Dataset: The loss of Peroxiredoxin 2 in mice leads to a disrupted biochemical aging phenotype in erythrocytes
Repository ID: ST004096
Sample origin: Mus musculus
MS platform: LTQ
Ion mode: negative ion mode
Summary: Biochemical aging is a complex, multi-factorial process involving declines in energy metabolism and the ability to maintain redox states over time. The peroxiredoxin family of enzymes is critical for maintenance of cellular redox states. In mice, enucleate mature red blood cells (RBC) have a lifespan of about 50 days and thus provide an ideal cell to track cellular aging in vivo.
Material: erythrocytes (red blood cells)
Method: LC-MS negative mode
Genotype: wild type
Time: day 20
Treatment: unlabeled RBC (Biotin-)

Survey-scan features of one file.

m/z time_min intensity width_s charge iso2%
530.8 0.54 3.2e4 2 1 6
364.9 0.54 2.7e4 2 1 -
265.0 0.55 2.8e5 3 1 -
339.0 0.55 6.3e4 3 1 -
132.1 0.55 5.4e4 3 - -
450.8 0.56 2.1e4 2 - -
185.0 0.57 1.4e5 3 - -
167.0 0.57 2.4e4 3 - -
371.0 0.57 1.8e4 2 1 18
191.1 0.57 1.7e4 3 1 -
354.1 0.59 1.7e4 4 - -
283.0 0.59 3.0e4 3 1 -
362.8 0.59 2.0e4 2 - -
259.1 0.60 1.2e5 3 1 -
169.0 0.60 7.3e4 3 - -
356.9 0.60 5.9e4 3 - -
171.1 0.60 5.3e4 3 1 -
454.7 0.60 4.6e4 3 1 8
229.0 0.60 4.5e4 3 - -
552.6 0.60 3.3e4 2 1 -
586.5 0.60 2.2e4 3 - -
327.0 0.60 2.1e4 3 - -
267.0 0.60 2.0e4 5 - -
424.7 0.60 1.9e4 2 - -
284.9 0.60 1.9e4 4 - -
130.1 0.60 1.7e4 3 - -
103.1 0.60 1.6e4 3 - -
195.0 0.61 2.6e5 3 - -
292.8 0.61 1.1e5 3 - -
143.0 0.61 1.1e5 3 1 -
390.7 0.61 7.8e4 3 - -
488.6 0.61 3.7e4 2 - -
364.7 0.61 2.7e4 3 - -
269.0 0.61 1.9e4 3 - -
366.7 0.61 1.8e4 3 - -
506.1 0.62 2.0e4 3 1 -
611.2 0.63 1.6e5 2 1 17
305.0 0.63 7.9e4 3 1 7
708.8 0.63 7.5e4 2 1 19
146.1 0.63 4.1e4 3 - -
132.1 0.63 3.9e4 3 - -
806.6 0.63 1.8e4 2 1 -
133.0 0.64 2.1e5 2 - -
207.0 0.64 4.0e4 2 - -
302.9 0.64 3.3e4 2 - -
463.7 0.64 1.9e4 4 - -
195.9 0.65 6.5e4 2 1 -
193.8 0.65 4.3e4 3 - -
462.4 0.65 3.8e4 2 - -
460.5 0.65 3.5e4 2 - -
464.4 0.65 3.5e4 3 - -
513.3 0.65 3.3e4 2 - -
197.9 0.65 3.1e4 2 - -
181.9 0.65 2.8e4 2 - -
141.0 0.65 2.4e4 2 - -
514.8 0.65 2.4e4 2 - -
515.6 0.65 2.0e4 4 - -
329.9 0.65 2.0e4 2 - -
168.0 0.65 1.9e4 2 - -
329.0 0.65 1.7e4 2 - -
99.2 0.66 2.0e5 4 1 -
193.1 0.66 2.2e4 3 - -
459.9 0.66 1.9e4 3 - -
215.0 0.67 3.2e4 2 - -
199.0 0.67 2.6e4 1 - -
200.9 0.67 2.4e4 2 - -
111.1 0.67 2.0e4 2 - -
119.1 0.67 1.4e5 2 - -
633.2 0.67 6.2e4 2 - -
202.9 0.67 5.3e4 3 - -
127.1 0.67 4.3e4 3 - -
655.3 0.67 3.2e4 2 - -
204.9 0.67 2.2e4 2 - -
109.0 0.67 2.0e4 1 - -
155.0 0.67 1.7e4 1 - -
352.7 0.67 1.6e4 5 - -
228.8 0.68 1.7e5 5 - -
305.2 0.68 1.4e5 2 - -
125.1 0.68 1.2e5 3 - -
266.8 0.68 8.0e4 2 - -
328.6 0.68 7.0e4 4 1 14
250.8 0.68 5.5e4 3 - -
442.6 0.68 3.1e4 2 - -
487.8 0.68 3.1e4 2 - -
656.0 0.68 3.0e4 2 - -
649.0 0.68 3.0e4 4 - -
518.6 0.68 3.0e4 3 1 -
516.6 0.68 2.9e4 2 - -
432.9 0.68 2.9e4 5 - -
650.3 0.68 2.8e4 3 - -
312.7 0.68 2.8e4 3 - -
549.6 0.68 2.8e4 3 - -
623.6 0.68 2.8e4 2 - -
521.8 0.68 2.8e4 3 - -
534.3 0.68 2.8e4 2 - -
671.9 0.68 2.7e4 3 - -
448.8 0.68 2.7e4 2 - -
584.3 0.68 2.7e4 4 - -
567.7 0.68 2.7e4 4 - -
408.7 0.68 2.6e4 4 - -
570.6 0.68 2.6e4 5 - -
558.3 0.68 2.6e4 3 - -
492.2 0.68 2.5e4 2 - -
466.0 0.68 2.4e4 3 - -
404.7 0.68 2.3e4 4 - -
604.2 0.68 2.3e4 4 - -
651.1 0.68 2.3e4 5 - -
506.0 0.68 2.2e4 3 - -
240.9 0.68 2.1e4 2 - -
635.4 0.68 2.1e4 1 - -
410.6 0.68 2.1e4 1 - -
652.3 0.68 2.1e4 5 - -
690.6 0.68 2.1e4 2 - -
662.7 0.68 2.0e4 5 - -
671.1 0.68 2.0e4 3 - -
493.2 0.68 2.0e4 4 - -
596.5 0.68 1.9e4 4 - -
468.7 0.68 1.9e4 5 - -
451.7 0.68 1.8e4 2 - -
776.6 0.68 1.8e4 3 - -
524.2 0.68 1.8e4 5 - -
512.7 0.68 1.8e4 6 - -
470.7 0.68 1.8e4 4 - -
648.2 0.68 1.7e4 5 - -
430.6 0.68 1.6e4 3 - -
497.8 0.68 1.6e4 3 - -
486.7 0.68 1.5e4 3 - -
145.0 0.69 4.6e5 5 - -
161.0 0.69 2.8e5 5 1 11
244.8 0.69 1.9e5 5 - -
135.0 0.69 1.0e5 4 1 26
344.6 0.69 8.7e4 1 - -
366.6 0.69 8.7e4 2 1 -
350.6 0.69 7.0e4 2 - -
450.3 0.69 5.7e4 2 - -
466.5 0.69 5.6e4 2 1 -
472.6 0.69 5.4e4 2 - -
388.6 0.69 4.5e4 2 - -
129.1 0.69 4.5e4 5 1 26
488.5 0.69 4.3e4 2 - -
360.6 0.69 4.1e4 1 - -
212.8 0.69 4.1e4 3 - -
173.1 0.69 4.0e4 3 - -
228.3 0.69 3.6e4 4 - -
382.6 0.69 3.6e4 5 1 -
456.1 0.69 3.5e4 3 - -
412.3 0.69 3.4e4 5 - -
282.8 0.69 3.2e4 1 - -
434.6 0.69 3.2e4 3 - -
622.6 0.69 3.1e4 2 - -
556.1 0.69 2.8e4 3 - -
604.6 0.69 2.7e4 3 - -
256.6 0.69 2.7e4 3 - -
577.5 0.69 2.6e4 3 - -
503.7 0.69 2.4e4 2 - -
356.6 0.69 2.4e4 3 - -
717.3 0.69 2.4e4 3 - -
626.5 0.69 2.3e4 3 - -
509.5 0.69 2.3e4 3 - -
416.9 0.69 2.2e4 4 - -
538.6 0.69 2.2e4 3 1 -
688.2 0.69 2.2e4 3 - -
446.4 0.69 2.2e4 3 - -
246.9 0.69 2.1e4 5 - -
621.4 0.69 2.1e4 1 - -
601.2 0.69 2.1e4 4 - -
588.0 0.69 2.1e4 3 - -
477.9 0.69 2.1e4 3 - -
490.4 0.69 2.1e4 3 - -
500.7 0.69 2.0e4 4 - -
592.7 0.69 2.0e4 2 - -
535.6 0.69 2.0e4 3 - -
542.1 0.69 2.0e4 3 - -
562.6 0.69 2.0e4 4 - -
628.3 0.69 1.9e4 4 - -
334.3 0.69 1.9e4 3 - -
583.6 0.69 1.9e4 4 - -
582.6 0.69 1.9e4 3 - -
483.7 0.69 1.9e4 2 - -
597.5 0.69 1.8e4 4 - -
433.8 0.69 1.8e4 2 - -
342.8 0.69 1.8e4 3 - -
588.6 0.69 1.8e4 3 - -
675.6 0.69 1.8e4 4 - -
520.5 0.69 1.7e4 3 - -
511.7 0.69 1.7e4 5 - -
645.5 0.69 1.7e4 2 - -
644.4 0.69 1.6e4 3 - -
288.8 0.69 1.6e4 2 - -
540.5 0.69 1.6e4 3 - -
431.7 0.69 1.5e4 4 - -
381.9 0.69 1.5e4 3 - -
260.7 0.69 6.5e4 5 - -
150.3 0.69 5.2e4 5 - -
491.5 0.69 3.5e4 3 - -
507.7 0.69 3.0e4 1 - -
676.6 0.69 2.8e4 1 - -
272.8 0.69 2.8e4 2 - -
450.7 0.69 2.7e4 5 - -
532.0 0.69 2.7e4 3 - -
